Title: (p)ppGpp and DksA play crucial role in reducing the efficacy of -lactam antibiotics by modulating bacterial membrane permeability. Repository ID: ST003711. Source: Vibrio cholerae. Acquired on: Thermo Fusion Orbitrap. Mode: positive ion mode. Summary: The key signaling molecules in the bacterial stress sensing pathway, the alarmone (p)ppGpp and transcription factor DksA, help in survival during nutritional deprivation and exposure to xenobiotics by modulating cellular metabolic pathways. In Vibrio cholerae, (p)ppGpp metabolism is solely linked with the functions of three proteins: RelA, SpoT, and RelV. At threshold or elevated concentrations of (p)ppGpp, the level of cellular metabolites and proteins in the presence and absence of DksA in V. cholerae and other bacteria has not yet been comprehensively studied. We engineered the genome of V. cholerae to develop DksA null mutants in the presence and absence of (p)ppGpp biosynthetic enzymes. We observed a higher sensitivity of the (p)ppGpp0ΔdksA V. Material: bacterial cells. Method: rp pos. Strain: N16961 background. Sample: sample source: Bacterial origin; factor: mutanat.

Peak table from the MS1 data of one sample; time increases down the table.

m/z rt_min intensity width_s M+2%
560.4705 11.15 1.3e4 32 -
553.3684 11.15 1.2e4 25 -
737.9844 11.15 1.2e4 9 -
760.4516 11.15 1.2e4 9 -
746.4931 11.15 1.1e4 28 -
385.7246 11.15 1.1e4 18 -
603.5345 11.15 1.1e4 20 -
986.4041 11.15 1.1e4 12 -
775.4203 11.15 1.0e4 16 -
775.5489 11.15 9.9e3 21 -
747.5745 11.15 9.5e3 11 -
975.1444 11.15 8.3e3 9 -
821.5292 11.15 6.8e3 9 -
247.2056 11.18 3.0e4 7 -
369.7498 11.18 2.0e4 18 -
339.2894 11.18 1.9e4 23 -
273.2213 11.18 1.2e4 43 -
234.0973 11.18 7.5e3 32 -
293.1748 11.18 7.3e3 27 -
179.0702 11.21 2.5e4 12 -
326.3418 11.21 2.3e4 12 -
734.5321 11.21 1.2e4 14 -
986.6539 11.21 9.2e3 9 -
509.5850 11.21 7.1e3 20 -
213.1849 11.21 6.5e3 25 -
718.4706 11.24 3.6e4 46 -
725.4784 11.24 1.8e4 12 -
102.0995 11.24 1.3e4 82 -
593.5138 11.24 1.0e4 25 -
998.6476 11.24 7.9e3 14 -
593.5976 11.24 7.1e3 23 -
120.9806 11.24 6.1e3 7 -
676.4935 11.27 2.7e4 18 -
269.2476 11.27 2.2e4 11 -
678.4710 11.27 2.0e4 18 -
129.0303 11.27 7.4e3 12 -
707.4914 11.30 4.0e4 12 -
689.4489 11.30 3.9e4 11 -
689.3985 11.30 3.7e4 5 -
685.5093 11.30 2.6e4 11 -
275.2367 11.30 2.5e4 12 -
584.4364 11.30 2.4e4 7 -
597.4572 11.33 3.8e4 11 -
457.3136 11.33 3.5e4 9 -
355.2819 11.33 3.4e4 14 -
291.1956 11.33 3.3e4 14 -
641.4824 11.33 2.8e4 11 -
501.3398 11.33 2.7e4 12 -
751.5181 11.33 2.6e4 11 -
496.3847 11.33 2.5e4 11 -
452.3583 11.33 2.3e4 9 -
408.3321 11.33 2.0e4 9 -
508.5816 11.33 2.0e4 30 -
545.3659 11.33 1.4e4 9 -
333.3000 11.33 1.3e4 85 -
795.5465 11.33 1.1e4 9 -
155.0679 11.33 7.3e3 28 -
507.2697 11.36 3.1e4 9 -
413.2875 11.36 2.7e4 9 -
357.7452 11.36 1.7e4 25 -
410.4720 11.36 1.5e4 7 -
350.3265 11.36 1.4e4 9 -
442.3540 11.36 1.2e4 11 -
747.5643 11.36 1.1e4 9 -
729.5337 11.36 1.0e4 9 -
677.4970 11.36 1.0e4 16 -
706.5007 11.36 9.7e3 9 -
374.2188 11.36 9.1e3 18 -
721.5583 11.36 8.4e3 23 -
716.9642 11.36 5.8e3 16 -
378.3349 11.39 2.8e4 7 -
498.4883 11.39 1.9e4 12 -
385.1785 11.39 1.8e4 19 -
588.5015 11.39 1.2e4 39 -
480.5503 11.39 1.1e4 32 -
443.2138 11.39 1.1e4 16 -
351.2508 11.39 1.0e4 7 -
719.4725 11.39 7.8e3 14 -
317.1411 11.39 6.9e3 25 -
154.9647 11.39 6.2e3 21 -
368.4252 11.42 2.4e4 18 -
625.5525 11.42 1.9e4 16 -
790.4308 11.42 1.3e4 23 -
374.7148 11.42 7.2e3 18 -
313.1987 11.42 6.5e3 11 -
603.5338 11.42 5.2e3 9 -
717.9668 11.45 3.4e4 23 -
696.3675 11.45 2.7e4 25 -
686.7036 11.45 2.6e4 16 -
379.3546 11.45 1.9e4 7 -
172.7506 11.45 1.7e4 19 -
763.5938 11.45 1.1e4 19 -
172.7530 11.45 8.8e3 14 -
979.9943 11.45 8.7e3 19 -
729.4691 11.45 7.7e3 14 -
481.5541 11.45 6.5e3 14 -
427.2517 11.48 2.8e4 9 -
467.2442 11.48 2.0e4 7 -
749.5167 11.48 1.1e4 16 -
758.4794 11.48 9.4e3 19 -
750.7340 11.48 8.0e3 23 -
336.3262 11.51 3.4e4 9 -
373.7169 11.51 2.2e4 23 -
105.0398 11.51 9.1e3 14 -
127.1118 11.51 6.6e3 19 -
702.4927 11.54 2.9e4 21 -
357.7404 11.54 2.1e4 23 -
728.4650 11.54 1.8e4 27 -
718.9672 11.54 1.5e4 21 -
366.7273 11.54 1.3e4 41 -
411.1880 11.54 1.2e4 11 -
342.7263 11.54 9.7e3 9 -
429.1986 11.54 8.1e3 12 -
721.4662 11.54 7.5e3 9 -
151.1118 11.54 7.5e3 34 -
273.2425 11.54 7.0e3 19 -
134.0380 11.54 6.0e3 11 -
136.9542 11.54 5.1e3 12 -
715.0009 11.57 2.2e4 21 -
350.7150 11.57 2.0e4 12 -
774.4573 11.57 1.8e4 23 -
695.9640 11.57 1.3e4 9 -
403.7378 11.57 1.2e4 21 -
472.8351 11.57 9.9e3 23 -
812.5929 11.57 8.8e3 16 -
464.8464 11.57 6.0e3 14 -
130.1591 11.57 5.7e3 12 -
685.7124 11.60 4.1e4 7 -
530.4317 11.60 3.3e4 9 -
533.2853 11.60 3.3e4 7 -
704.4863 11.60 1.5e4 14 -
730.4748 11.60 1.4e4 9 -
566.5512 11.60 1.0e4 18 -
468.4776 11.60 9.4e3 7 -
725.9814 11.60 9.3e3 27 -
826.6082 11.60 7.2e3 14 -
504.8509 11.62 2.5e4 12 -
537.8554 11.62 2.2e4 14 -
615.5753 11.62 1.6e4 23 -
702.5066 11.62 8.4e3 27 -
447.3468 11.62 8.3e3 25 -
702.9939 11.65 3.8e4 7 -
705.5260 11.65 3.0e4 50 -
890.6178 11.65 2.2e4 7 -
421.3290 11.65 1.1e4 9 -
663.4543 11.65 1.1e4 20 -
382.3320 11.65 1.0e4 11 -
775.5312 11.65 9.7e3 25 -
716.7560 11.65 9.7e3 20 -
617.5124 11.65 7.7e3 18 -
747.5739 11.65 7.7e3 23 -
771.5746 11.65 7.6e3 7 -
419.2295 11.68 3.9e4 7 -
406.3294 11.68 3.8e4 16 -
271.2632 11.68 3.8e4 7 -
341.2685 11.68 3.4e4 11 -
435.2050 11.68 3.1e4 7 -
441.2005 11.68 2.4e4 7 -
723.5108 11.68 2.3e4 9 -
921.7731 11.68 2.2e4 9 -
376.3418 11.68 2.2e4 7 -
716.0024 11.68 2.1e4 11 -
149.0234 11.68 2.1e4 14 -
903.1244 11.68 2.0e4 7 -
466.3505 11.68 1.9e4 7 -
493.2507 11.68 1.8e4 7 -
615.4955 11.68 1.4e4 23 -
711.4535 11.68 1.3e4 23 -
721.6462 11.68 1.3e4 25 -
429.2403 11.68 1.1e4 11 -
534.8883 11.71 4.0e4 9 -
900.6349 11.71 2.8e4 7 -
287.2369 11.71 1.6e4 14 -
421.2538 11.71 1.5e4 9 -
534.4858 11.71 1.3e4 14 -
539.4012 11.71 1.3e4 9 -
404.3140 11.71 1.3e4 7 -
716.2821 11.71 8.7e3 16 -
547.4720 11.71 8.5e3 20 -
270.2793 11.74 2.9e4 11 -
340.3574 11.74 2.7e4 11 -
628.4992 11.74 2.5e4 7 -
672.5264 11.74 2.0e4 11 -
677.4807 11.74 1.5e4 11 -
706.5016 11.74 9.5e3 16 -
552.5076 11.74 7.6e3 19 -
589.4287 11.77 3.3e4 9 -
614.5722 11.77 3.0e4 23 -
619.5277 11.77 2.8e4 25 -
391.3419 11.77 2.7e4 11 -
408.3684 11.77 2.5e4 9 -
774.5274 11.77 2.2e4 25 -
633.4552 11.77 2.2e4 11 -
712.5121 11.77 2.0e4 16 -
567.4469 11.77 1.3e4 9 -
611.4730 11.77 1.1e4 7 -
472.8351 11.77 1.0e4 16 -
403.7375 11.77 8.9e3 9 -
379.2818 11.77 8.4e3 12 -
569.5145 11.77 7.9e3 25 -
